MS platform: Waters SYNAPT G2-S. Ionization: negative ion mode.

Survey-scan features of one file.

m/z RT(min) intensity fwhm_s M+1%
395.043 6.96 2.4e2 14 -
383.207 6.96 1.8e2 20 -
265.110 6.99 5.7e2 8 -
307.117 6.99 4.9e2 14 -
381.191 6.99 4.4e2 8 -
283.118 7.00 1.7e3 11 23
275.004 7.00 1.5e3 10 13
401.218 7.00 1.3e3 5 -
397.058 7.00 1.3e3 8 -
327.108 7.00 1.1e3 14 22
411.976 7.00 6.9e2 23 -
367.139 7.00 5.8e2 6 -
351.107 7.00 5.2e2 8 -
325.200 7.00 4.6e2 8 -
213.021 7.00 4.2e2 15 -
314.052 7.00 3.4e2 13 -
341.196 7.00 2.3e2 11 -
367.013 7.00 2.3e2 9 -
367.177 7.00 2.1e2 11 -
269.175 7.00 2.0e2 10 -
383.044 7.02 4.2e2 9 -
367.048 7.02 3.1e2 11 -
603.227 7.02 1.8e2 9 -
544.294 7.04 2.9e3 8 34
299.096 7.04 9.6e2 8 -
301.165 7.04 6.3e2 8 -
395.169 7.04 6.1e2 9 -
285.169 7.04 5.9e2 5 -
269.101 7.04 3.6e2 6 -
309.170 7.04 2.3e2 16 -
297.115 7.04 2.1e2 7 -
361.162 7.04 1.9e2 13 -
310.202 7.06 2.3e3 3 -
318.131 7.06 4.3e2 8 -
365.195 7.06 4.2e2 7 -
260.989 7.06 2.6e2 12 -
323.186 7.06 2.6e2 15 -
527.045 7.06 1.9e2 9 -
258.991 7.07 1.9e3 123 -
356.153 7.07 7.0e2 7 -
